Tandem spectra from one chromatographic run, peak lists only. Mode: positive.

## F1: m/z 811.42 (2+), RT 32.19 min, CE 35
666.32:14
680.23:47
681.01:16
722.77:14
723.44:5
727.86:4
736.80:100
737.55:28
788.25:19
789.09:5
793.72:10
802.19:7
1065.50:7
1066.53:6
1164.57:7
1165.62:16
1221.59:5
1222.48:5

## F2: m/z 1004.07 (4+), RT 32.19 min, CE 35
814.98:18
837.55:21
865.96:30
871.50:43
894.56:27
907.04:38
943.93:21
957.59:55
1050.02:100
1063.87:28
1100.46:35
1113.27:18
1127.08:18
1136.21:28
1141.60:39
1170.02:57
1192.55:24
1241.25:46

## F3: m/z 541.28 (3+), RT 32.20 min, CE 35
456.30:1
474.99:1
484.02:1
491.50:13
497.55:2
498.24:1
509.74:9
525.83:7
583.12:2
626.22:2
680.30:5
736.75:100

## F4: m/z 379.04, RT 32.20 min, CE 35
310.15:39
311.03:100

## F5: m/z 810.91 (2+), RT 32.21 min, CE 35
308.17:4
666.07:13
679.88:33
680.51:25
722.65:16
727.79:5
736.60:100
737.45:12
787.90:16
788.61:11
793.37:13
801.63:4
1065.41:9
1164.52:17
1165.50:9
1166.59:4
1221.60:6
1222.69:4

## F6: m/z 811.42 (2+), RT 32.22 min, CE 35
665.70:4
666.50:15
679.97:21
680.60:38
681.51:4
722.81:12
736.49:49
737.23:100
788.51:25
793.70:12
801.86:4
995.52:5
1065.59:4
1066.48:8
1164.48:12
1165.55:17
1166.47:9
1222.62:7

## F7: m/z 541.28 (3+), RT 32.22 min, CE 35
482.23:3
491.55:12
497.76:3
498.50:2
509.87:10
525.80:6
583.07:2
626.38:2
680.35:4
728.24:1
736.83:100

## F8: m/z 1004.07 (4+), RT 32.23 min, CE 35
765.48:18
837.38:17
871.52:68
906.91:60
943.89:30
957.54:100
984.27:26
985.02:17
1050.02:92
1063.58:24
1091.52:19
1100.61:80
1135.86:49
1141.52:26
1169.99:56
1205.53:31
1241.14:23
1886.97:51

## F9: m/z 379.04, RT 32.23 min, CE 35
309.99:30
311.06:100

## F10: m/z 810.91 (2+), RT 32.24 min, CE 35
665.85:18
666.51:8
680.07:85
680.98:9
722.73:25
727.92:9
736.30:100
736.98:84
788.13:29
793.49:15
801.75:7
994.43:7
1065.48:12
1066.54:7
1164.56:27
1165.53:13
1221.59:11
1222.55:8

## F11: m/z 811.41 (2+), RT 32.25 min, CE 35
666.23:15
680.18:68
681.07:12
722.73:18
727.78:6
736.33:56
737.03:100
788.17:21
788.94:7
793.19:9
794.18:7
802.08:8
1065.53:9
1164.48:19
1165.50:16
1166.56:6
1221.63:7
1222.60:7

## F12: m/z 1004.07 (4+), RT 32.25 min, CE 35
765.49:22
837.34:41
871.58:40
907.05:38
935.01:23
944.07:20
957.47:56
984.50:29
1049.97:100
1100.46:59
1113.05:21
1127.06:29
1136.04:39
1141.71:39
1170.09:47
1205.70:41
1241.30:29
1242.13:24

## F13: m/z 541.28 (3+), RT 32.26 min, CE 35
405.37:1
456.47:2
474.98:1
491.53:16
498.39:3
510.00:10
525.82:8
533.65:1
582.77:2
680.24:3
736.80:100
737.47:16
1221.69:1

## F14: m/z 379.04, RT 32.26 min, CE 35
310.09:30
311.06:100

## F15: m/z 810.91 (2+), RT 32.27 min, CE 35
666.11:13
679.81:29
680.48:24
722.59:10
727.50:4
728.23:4
736.61:100
737.50:7
788.10:15
788.93:4
793.61:5
801.74:6
1065.46:6
1066.55:5
1164.51:16
1165.61:9
1221.63:9
1222.64:4

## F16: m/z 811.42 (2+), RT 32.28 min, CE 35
666.27:11
680.23:38
680.94:11
722.82:11
723.57:4
728.21:5
736.91:100
737.89:6
788.31:11
788.93:5
793.69:7
802.09:4
1065.50:4
1066.47:6
1164.54:7
1165.57:14
1166.63:4
1222.56:6

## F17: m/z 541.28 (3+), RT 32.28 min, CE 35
404.86:1
456.22:1
474.96:2
482.26:1
484.35:1
491.52:13
498.09:3
509.78:11
525.83:6
583.19:2
680.29:5
736.76:100
737.43:8
1222.58:1

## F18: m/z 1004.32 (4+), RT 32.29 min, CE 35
737.05:22
837.33:24
865.91:28
871.43:30
907.10:57
944.09:35
957.63:100
984.68:24
1049.92:55
1063.77:25
1100.47:60
1127.07:30
1135.95:41
1141.67:38
1170.07:52
1170.70:25
1241.06:25
1241.94:31

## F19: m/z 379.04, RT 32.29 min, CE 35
309.97:31
310.97:100

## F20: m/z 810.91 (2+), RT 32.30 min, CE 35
456.21:5
666.12:17
680.06:87
680.92:10
722.62:23
728.42:4
736.28:100
737.02:100
788.11:31
793.45:21
801.80:5
994.46:8
1065.53:10
1164.56:24
1165.51:18
1166.54:5
1221.56:11
1222.73:6

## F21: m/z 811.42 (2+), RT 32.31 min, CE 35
666.21:11
667.10:5
679.97:17
680.59:32
723.16:10
728.21:6
736.78:100
737.53:24
788.57:18
793.36:4
794.10:5
995.51:3
1065.55:4
1066.60:5
1164.65:8
1165.63:15
1166.74:4
1222.61:6

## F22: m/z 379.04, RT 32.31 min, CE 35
310.00:31
310.97:100

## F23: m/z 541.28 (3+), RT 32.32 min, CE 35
453.86:1
456.12:1
491.60:17
498.20:3
509.97:12
525.88:8
583.02:3
626.40:1
680.34:6
736.83:100
737.47:11
1222.75:2

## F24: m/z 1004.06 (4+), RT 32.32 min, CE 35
765.45:23
828.42:52
837.55:33
866.06:83
871.54:62
907.03:45
944.00:78
957.57:89
984.59:29
1046.59:28
1050.02:64
1100.31:29
1127.18:24
1135.93:80
1141.66:54
1170.08:100
1192.69:33
1205.67:24

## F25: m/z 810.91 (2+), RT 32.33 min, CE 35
666.12:21
679.81:42
680.49:48
722.40:9
723.06:13
727.79:10
736.38:100
737.03:84
787.87:18
788.57:18
793.27:12
994.51:7
1065.49:12
1066.50:8
1164.62:32
1165.55:18
1221.55:15
1222.54:9

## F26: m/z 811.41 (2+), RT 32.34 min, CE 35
666.52:12
679.80:21
680.51:36
722.71:13
736.68:100
737.47:28
788.24:19
789.02:6
793.18:5
793.94:6
802.14:8
1065.44:7
1066.54:6
1164.58:15
1165.57:14
1166.54:5
1221.51:6
1222.57:6

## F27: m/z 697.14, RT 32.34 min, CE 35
260.05:8
271.18:1
273.21:1
291.09:1
299.11:2
330.10:12
335.05:2
345.12:100
353.08:15

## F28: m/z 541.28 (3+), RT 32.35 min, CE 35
482.40:1
491.64:13
497.71:1
498.40:2
509.98:10
525.95:5
529.47:2
583.01:1
626.35:1
680.26:5
736.81:100

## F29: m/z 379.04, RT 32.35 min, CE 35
309.99:32
311.01:100

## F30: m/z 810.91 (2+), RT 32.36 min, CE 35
666.07:13
680.07:47
680.93:7
722.41:9
723.10:8
727.69:6
736.59:100
737.41:12
787.93:11
788.54:13
793.17:8
994.48:5
1065.43:7
1066.43:5
1164.63:22
1165.57:11
1221.60:10
1222.61:5

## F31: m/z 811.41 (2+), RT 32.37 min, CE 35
666.49:12
680.21:53
681.03:17
722.75:15
723.52:7
736.48:48
737.10:100
738.01:5
788.28:19
788.93:7
793.64:11
802.62:4
1065.54:6
1066.56:7
1164.71:14
1165.59:13
1166.57:7
1222.56:8

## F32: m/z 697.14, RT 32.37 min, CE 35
260.10:8
271.13:1
273.15:1
299.09:2
330.09:12
335.05:2
345.12:100
353.12:15

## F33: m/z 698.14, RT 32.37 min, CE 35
260.13:9
261.12:4
271.12:2
273.28:2
299.10:2
330.11:13
331.13:5
335.12:3
345.13:100
346.15:44
353.07:16
354.03:6

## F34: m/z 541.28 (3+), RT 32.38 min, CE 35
404.99:1
456.28:1
475.24:1
482.34:3
491.55:13
497.82:2
498.42:3
510.00:9
526.00:8
529.60:1
583.11:2
626.34:1
680.37:5
736.83:100
737.45:9

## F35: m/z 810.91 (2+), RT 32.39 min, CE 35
666.14:14
679.81:33
680.46:29
722.62:15
727.73:3
736.60:100
737.54:10
788.15:23
793.15:9
793.93:5
801.71:5
994.47:3
1065.48:7
1066.50:5
1164.56:20
1165.63:12
1221.56:8
1222.64:5

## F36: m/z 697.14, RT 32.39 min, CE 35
260.05:9
271.12:2
273.15:1
291.17:1
299.15:2
317.04:1
329.11:1
330.19:15
335.07:3
345.12:100
353.08:15

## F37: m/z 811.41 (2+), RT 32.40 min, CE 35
666.24:14
680.18:60
681.02:16
722.75:13
727.93:10
736.35:49
737.05:100
787.97:10
788.67:16
792.89:5
793.59:10
801.78:6
1065.51:7
1066.49:6
1164.57:16
1165.58:16
1221.51:5
1222.61:8

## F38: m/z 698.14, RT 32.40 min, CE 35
260.15:8
261.17:3
271.13:2
291.20:1
299.17:2
330.12:14
331.14:5
335.01:3
345.14:100
346.15:34
352.99:15
354.14:5

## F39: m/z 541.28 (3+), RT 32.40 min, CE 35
456.30:2
474.93:1
481.76:2
491.57:15
498.09:3
504.37:2
509.81:9
525.83:11
529.79:1
583.29:2
680.22:6
681.01:1
728.13:1
736.75:100
737.44:19
808.43:1

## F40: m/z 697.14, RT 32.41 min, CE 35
243.20:1
260.15:8
271.17:2
273.14:1
299.23:3
330.15:13
335.07:3
345.09:100
353.01:14

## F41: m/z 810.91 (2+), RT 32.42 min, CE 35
665.77:8
666.52:11
680.08:71
680.96:5
722.59:17
727.57:7
736.35:100
737.08:67
788.04:24
789.02:6
793.69:6
994.38:5
1065.47:10
1066.58:6
1164.55:21
1165.59:14
1221.55:12
1222.61:7

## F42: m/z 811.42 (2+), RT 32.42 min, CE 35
666.24:13
680.26:51
681.06:13
722.77:10
728.03:9
736.73:100
737.47:31
788.30:17
788.99:10
793.25:6
794.04:6
802.19:7
1065.45:5
1066.46:7
1164.54:11
1165.50:16
1221.50:5
1222.52:6

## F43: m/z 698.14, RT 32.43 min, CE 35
243.16:1
260.10:10
261.17:2
271.04:1
273.13:1
299.13:2
330.11:14
331.14:4
335.05:2
345.11:100
346.14:29
353.02:16
354.05:5

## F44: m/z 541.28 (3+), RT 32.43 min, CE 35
404.97:1
482.25:1
491.46:12
497.75:1
498.44:2
509.91:9
525.75:7
529.44:1
582.85:3
626.19:2
680.21:7
736.74:100
737.46:8

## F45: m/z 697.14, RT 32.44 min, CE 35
260.15:8
271.13:1
273.25:1
299.19:2
317.05:1
329.53:2
330.24:11
335.11:2
345.11:100
353.10:15

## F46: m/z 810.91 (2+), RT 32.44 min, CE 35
666.15:12
680.11:41
681.03:4
722.36:7
723.00:5
736.60:100
737.45:8
787.86:9
788.65:9
793.16:6
802.16:4
994.45:4
1065.40:6
1066.52:4
1164.53:16
1165.52:7
1221.57:6
1222.55:4

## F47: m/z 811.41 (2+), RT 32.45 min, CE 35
665.83:5
666.65:10
680.18:53
681.02:12
722.86:14
736.69:100
737.43:28
788.31:16
789.11:6
793.17:6
794.08:7
801.90:7
1065.58:6
1164.55:14
1165.56:13
1166.55:4
1221.53:6
1222.69:8

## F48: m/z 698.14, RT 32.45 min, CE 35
260.15:10
261.15:4
271.19:1
299.14:2
300.18:1
317.15:1
330.12:16
331.20:7
335.00:3
336.08:2
345.06:100
346.11:62
353.03:18
354.07:9

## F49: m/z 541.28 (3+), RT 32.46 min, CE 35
453.82:1
491.52:13
497.78:2
498.47:2
509.82:6
525.85:7
582.90:2
626.27:1
679.78:2
680.51:3
736.34:18
736.99:100
809.48:1
1065.29:1

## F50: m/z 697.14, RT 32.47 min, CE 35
260.10:9
271.13:1
273.19:1
289.13:1
299.11:2
330.09:14
335.05:3
345.15:100
353.16:15

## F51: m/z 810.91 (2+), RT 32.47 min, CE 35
665.83:11
666.51:7
680.12:57
680.98:5
722.57:13
727.89:5
736.58:100
737.41:13
788.16:18
788.98:2
793.26:8
994.45:4
1065.48:9
1066.49:4
1164.56:18
1165.51:9
1221.56:7
1222.58:4

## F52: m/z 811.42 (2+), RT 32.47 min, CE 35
665.99:7
666.64:10
680.19:52
680.99:10
723.15:11
728.49:5
736.73:100
737.47:27
788.32:19
789.31:7
793.52:11
802.10:10
1065.50:5
1066.49:8
1164.56:10
1165.55:16
1221.52:6
1222.52:7

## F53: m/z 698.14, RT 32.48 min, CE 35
260.13:9
261.10:5
271.16:1
273.15:1
299.07:2
300.16:1
329.27:1
330.10:14
331.13:8
335.04:3
336.11:1
345.12:100
346.16:57
352.98:16
354.03:8

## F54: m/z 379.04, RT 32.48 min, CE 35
309.98:34
310.95:100

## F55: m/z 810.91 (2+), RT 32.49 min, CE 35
666.03:23
679.89:51
680.55:38
722.65:22
727.63:9
736.32:98
736.99:100
788.15:34
793.68:13
801.81:8
994.51:7
1065.50:11
1066.54:6
1164.53:29
1165.56:15
1166.63:5
1221.57:12
1222.69:8

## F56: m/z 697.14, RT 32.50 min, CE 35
243.04:1
260.11:8
271.21:1
299.02:2
330.16:12
335.05:3
345.09:100
353.00:15

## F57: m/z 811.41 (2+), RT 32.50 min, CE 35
308.22:4
666.62:14
679.87:14
680.62:60
722.97:15
727.95:7
736.76:100
737.49:36
788.55:26
793.60:12
802.11:5
1065.50:7
1066.63:10
1164.45:8
1165.56:21
1166.62:7
1221.57:4
1222.63:7

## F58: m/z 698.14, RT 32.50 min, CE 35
260.13:8
261.16:4
271.15:2
273.03:1
299.11:2
300.21:1
330.09:12
331.16:5
335.03:2
345.10:100
346.11:49
353.08:15
354.17:7

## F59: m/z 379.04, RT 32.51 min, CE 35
309.99:30
310.98:100

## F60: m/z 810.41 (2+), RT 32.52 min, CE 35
308.13:5
665.93:19
680.07:86
681.06:6
722.66:19
727.44:5
736.27:90
737.03:100
787.90:18
788.65:21
793.21:13
801.78:9
1065.56:13
1066.46:7
1164.55:33
1165.55:20
1221.62:11
1222.71:6

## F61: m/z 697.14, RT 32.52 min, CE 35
260.12:9
271.18:1
273.24:1
291.20:2
299.20:2
317.11:1
330.11:14
335.06:2
345.09:100
353.06:16

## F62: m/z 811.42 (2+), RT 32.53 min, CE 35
666.09:13
679.94:28
680.60:43
722.74:11
727.75:6
736.74:100
737.46:36
788.45:24
793.19:4
794.00:11
802.18:7
994.47:4
1065.53:6
1066.47:7
1164.53:12
1165.56:18
1166.48:6
1222.58:5

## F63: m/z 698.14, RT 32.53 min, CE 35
260.09:9
261.10:4
271.08:2
273.20:1
299.14:2
330.10:14
331.18:6
335.12:3
336.10:1
345.15:100
346.15:48
353.10:16
354.17:7

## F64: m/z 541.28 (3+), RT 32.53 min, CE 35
453.95:2
491.47:12
497.80:1
498.41:2
509.82:10
510.49:1
525.88:6
582.94:1
680.21:5
736.88:100

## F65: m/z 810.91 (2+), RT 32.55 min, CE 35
666.13:27
679.81:50
680.44:43
722.69:23
727.81:6
736.36:100
737.02:91
787.86:16
788.65:18
792.99:7
793.66:10
801.69:9
1065.51:15
1066.53:5
1164.47:25
1165.57:15
1221.58:10
1222.66:7

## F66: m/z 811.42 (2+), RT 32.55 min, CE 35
666.24:11
680.23:48
681.10:13
722.77:13
723.45:4
727.83:4
736.80:100
737.50:37
788.33:16
789.10:7
793.77:9
1065.43:5
1066.49:6
1164.50:8
1165.58:19
1166.58:6
1221.68:5
1222.60:7

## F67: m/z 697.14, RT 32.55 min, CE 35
260.09:9
271.12:2
299.12:3
330.02:13
335.10:3
345.11:100
353.01:17

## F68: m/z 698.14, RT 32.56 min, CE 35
260.05:9
261.12:5
271.16:2
299.10:2
300.17:1
330.06:16
331.10:9
335.03:3
335.98:1
345.12:100
346.12:65
353.13:15
354.07:10

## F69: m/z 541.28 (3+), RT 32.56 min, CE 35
482.11:1
491.58:13
498.02:3
509.86:9
525.88:5
583.11:3
680.28:6
680.97:1
736.88:100
1222.58:1

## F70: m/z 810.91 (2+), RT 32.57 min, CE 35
666.06:11
679.84:29
680.48:19
722.34:5
723.09:7
727.64:4
736.60:100
737.52:9
788.14:16
793.27:8
801.82:3
994.55:4
1065.49:7
1066.49:3
1164.50:16
1165.59:8
1221.56:6
1222.63:4

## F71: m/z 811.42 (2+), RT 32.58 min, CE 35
666.15:14
680.18:48
681.07:11
722.73:11
723.44:5
736.70:100
737.55:21
788.22:20
789.02:5
793.22:5
794.00:6
801.82:5
1065.51:8
1066.46:7
1164.48:12
1165.53:13
1221.57:4
1222.64:6

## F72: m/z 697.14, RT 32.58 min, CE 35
260.12:8
271.08:2
273.11:1
299.11:2
330.10:15
335.11:3
345.15:100
353.04:15

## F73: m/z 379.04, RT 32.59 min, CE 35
310.00:31
310.98:100

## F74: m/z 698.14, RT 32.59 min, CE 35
260.11:9
261.06:5
271.21:2
273.18:2
299.14:3
300.18:1
330.12:13
331.17:9
335.00:3
336.05:1
345.08:100
346.10:59
353.00:17
354.04:9

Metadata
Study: Comparison of leaf metabolites among spinach varieties 2
